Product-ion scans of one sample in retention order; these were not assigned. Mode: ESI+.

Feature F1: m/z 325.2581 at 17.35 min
<mz>84.082 88.113 127.085 181.063 223.109 224.107 238.153 242.151 242.186 264.948 264.992 266.118 283.174 325.260</mz>
<intensity>9 100 8 8 20 8 15 7 15 7 21 7 7 68</intensity>

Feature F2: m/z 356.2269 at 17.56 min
<mz>88.114 100.113 102.130 128.955 227.129 234.907 235.903 239.151 253.143 295.907 295.955 297.158 339.199 356.227</mz>
<intensity>56 44 20 26 24 12 32 15 45 14 28 22 62 100</intensity>

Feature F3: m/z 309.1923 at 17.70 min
<mz>104.997 127.082 128.955 221.010 223.886 225.099 226.117 231.940 248.963 267.139 267.157 267.185 291.965 309.192</mz>
<intensity>9 9 10 32 7 9 7 19 24 12 8 8 37 100</intensity>

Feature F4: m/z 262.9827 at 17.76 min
<mz>83.000 101.008 101.951 104.993 105.027 143.017 143.055 180.977 203.034 203.076 203.113 204.974 262.981</mz>
<intensity>2 5 4 41 3 4 8 8 3 6 10 2 100</intensity>

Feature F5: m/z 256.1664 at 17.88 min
<mz>84.082 85.041 105.035 127.086 133.090 155.048 155.085 163.074 173.126 197.090 197.130 214.153 239.138 256.169</mz>
<intensity>14 9 21 29 8 6 6 56 8 11 8 17 100 63</intensity>

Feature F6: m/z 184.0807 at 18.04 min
<mz>82.998 101.008 101.107 101.953 124.023 124.058 142.058 142.101 143.058 166.082</mz>
<intensity>100 26 34 19 73 6 9 15 44 13</intensity>

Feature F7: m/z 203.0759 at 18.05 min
<mz>82.999 98.098 101.010 101.954 102.967 111.001 123.084 128.956 143.018 143.038 143.056 143.083 161.096 203.074</mz>
<intensity>100 7 64 9 4 6 5 15 29 14 98 8 23 10</intensity>

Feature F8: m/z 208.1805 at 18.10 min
<mz>59.064 124.088 130.973 149.061 149.071 166.099 166.135 191.130 208.178</mz>
<intensity>9 37 4 27 9 14 62 5 100</intensity>

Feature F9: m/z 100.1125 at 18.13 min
<mz>53.042 55.058 83.087 100.114</mz>
<intensity>4 100 73 69</intensity>

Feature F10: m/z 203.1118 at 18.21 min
<mz>82.999 101.009 101.952 111.005 128.952 143.019 143.034 143.055 161.067 162.007 203.112</mz>
<intensity>100 63 4 8 11 24 12 72 5 6 20</intensity>

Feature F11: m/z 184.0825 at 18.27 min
<mz>82.999 84.084 100.114 101.008 101.109 124.024 127.089 142.071 142.093 142.105 142.980 143.022 143.056 184.082</mz>
<intensity>100 22 4 49 28 62 5 5 7 9 7 17 37 41</intensity>

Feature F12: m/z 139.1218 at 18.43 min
<mz>56.052 78.947 97.077 121.041 123.093 139.123</mz>
<intensity>7 2 43 2 6 100</intensity>

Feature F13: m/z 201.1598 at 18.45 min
<mz>54.987 75.057 98.975 99.979 100.115 141.009 142.033 159.027 159.069 159.112 159.969 159.996 160.033 201.157</mz>
<intensity>13 10 100 39 5 18 10 9 7 19 44 11 24 91</intensity>

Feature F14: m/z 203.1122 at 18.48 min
<mz>82.999 98.980 101.009 101.950 102.953 125.025 128.954 143.018 143.037 143.054 161.096 161.973 161.994 203.112</mz>
<intensity>95 9 89 24 14 11 19 18 14 100 24 20 24 42</intensity>

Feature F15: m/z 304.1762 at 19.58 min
<mz>88.076 98.976 104.992 113.060 138.977 140.037 157.052 159.064 175.017 203.058 244.009 262.981 287.146 304.179</mz>
<intensity>12 18 7 71 13 9 11 18 14 7 9 57 39 100</intensity>

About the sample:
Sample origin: Homo sapiens
Clinical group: scleroderma, low risk of PAH
Treatment: peak exercise
Material: plasma
Method: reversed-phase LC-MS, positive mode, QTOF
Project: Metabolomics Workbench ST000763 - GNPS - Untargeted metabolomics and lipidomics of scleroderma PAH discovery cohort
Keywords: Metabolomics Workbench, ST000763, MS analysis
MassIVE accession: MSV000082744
